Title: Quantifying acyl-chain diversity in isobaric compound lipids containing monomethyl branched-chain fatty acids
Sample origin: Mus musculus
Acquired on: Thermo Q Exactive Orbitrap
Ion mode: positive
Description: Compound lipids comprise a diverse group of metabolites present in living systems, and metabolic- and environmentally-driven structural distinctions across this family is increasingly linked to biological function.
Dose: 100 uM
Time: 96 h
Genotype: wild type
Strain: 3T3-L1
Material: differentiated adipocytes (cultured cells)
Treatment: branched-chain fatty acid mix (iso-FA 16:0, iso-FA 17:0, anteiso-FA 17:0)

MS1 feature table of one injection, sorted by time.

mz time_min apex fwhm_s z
792.7073 27.19 9.3e5 6 1
832.7387 27.19 7.7e5 5 1
875.7886 27.19 5.6e5 5 -
760.5842 27.19 5.5e5 5 1
732.5529 27.19 5.2e5 4 1
861.7712 27.19 5.0e5 4 -
1732.5531 27.19 3.4e5 10 1
766.6912 27.19 3.4e5 4 -
888.7998 27.19 3.1e5 3 1
746.5678 27.21 3.5e5 5 -
949.8218 27.21 3.2e5 12 1
944.8632 27.22 3.2e6 12 1
779.7482 27.22 2.0e6 7 1
976.9259 27.22 1.6e6 9 1
537.4901 27.22 1.2e6 8 1
913.7617 27.22 9.6e5 7 1
825.8075 27.22 7.0e5 10 1
880.8694 27.22 6.3e5 6 1
1062.9626 27.22 3.7e5 15 1
801.7300 27.24 1.8e6 8 1
808.7750 27.28 2.9e6 8 1
923.8057 27.28 8.1e5 22 1
240.2682 27.28 6.8e5 16 1
813.7300 27.28 4.9e5 8 1
888.8380 27.29 1.4e6 11 1
593.5495 27.29 1.0e6 13 1
900.8373 27.29 7.4e5 9 1
950.9099 27.31 1.9e6 9 1
887.7462 27.31 9.8e5 8 1
760.5847 27.32 3.4e5 7 -
848.8067 27.37 1.9e6 9 1
591.5345 27.37 1.2e6 17 1
912.8399 27.37 8.2e5 8 -
874.8220 27.37 6.0e5 22 -
890.8537 27.38 6.0e5 11 1
589.5550 27.39 2.1e6 10 1
932.9017 27.39 4.2e5 7 1
867.7788 27.41 1.7e6 9 1
845.7954 27.41 9.5e5 9 1
904.8712 27.41 3.6e5 8 1
815.7460 27.42 1.5e6 7 1
793.7642 27.42 1.1e6 8 1
880.8689 27.42 3.8e5 4 1
894.8813 27.44 3.4e5 7 -
827.7462 27.47 3.2e5 7 1
794.7229 27.48 3.2e6 3 1
846.7545 27.48 3.1e6 3 1
810.7530 27.48 3.0e6 3 1
818.7237 27.48 2.7e6 3 1
806.7237 27.48 2.7e6 3 1
874.7849 27.48 2.0e6 3 1
796.7383 27.48 2.0e6 3 1
565.5188 27.48 1.8e6 10 1
792.7079 27.48 1.7e6 3 1
832.7391 27.48 1.2e6 3 1
860.7707 27.48 1.2e6 3 1
780.7075 27.48 8.6e5 3 1
732.5532 27.48 7.9e5 4 -
1102.9948 27.48 6.8e5 19 1
888.7997 27.48 6.8e5 3 1
782.7222 27.48 5.6e5 4 -
766.6909 27.48 5.3e5 3 1
964.9234 27.48 4.6e5 11 1
825.6957 27.48 3.9e5 4 1
804.7077 27.48 3.7e5 7 -
768.7063 27.48 3.6e5 8 -
575.5028 27.48 3.5e5 10 1
790.6909 27.48 3.5e5 4 -
841.7253 27.48 3.1e5 10 -
885.7878 27.50 9.1e5 8 1
930.8478 27.50 5.7e5 8 1
591.5705 27.50 5.5e5 13 1
1129.0105 27.50 3.1e5 17 1
819.7800 27.51 2.7e6 8 1
864.8332 27.51 1.9e6 14 1
906.8855 27.51 1.1e6 8 1
893.8723 27.51 4.9e5 7 -
871.7724 27.52 2.1e6 8 -
937.8982 27.52 9.6e5 9 1
878.8526 27.52 9.2e5 10 1
920.9005 27.52 9.0e5 9 1
857.7357 27.52 5.9e5 9 1
887.7458 27.52 4.6e5 9 1
818.7233 27.54 2.3e6 3 1
873.7780 27.54 5.6e5 10 -
855.7393 27.54 3.4e5 8 -
926.8538 27.55 3.6e5 9 1
535.5083 27.57 7.7e5 10 1
876.8379 27.60 1.4e6 11 1
1076.9789 27.60 6.9e5 12 1
963.8351 27.60 5.7e5 10 1
846.7540 27.61 3.4e6 3 1
794.7225 27.61 3.4e6 3 1
818.7229 27.61 3.1e6 3 1
806.7232 27.61 3.0e6 3 1
878.8137 27.61 3.0e6 3 1
810.7545 27.61 2.9e6 3 1
874.7847 27.61 2.3e6 3 1
792.7073 27.61 2.2e6 3 1
796.7381 27.61 2.2e6 3 1
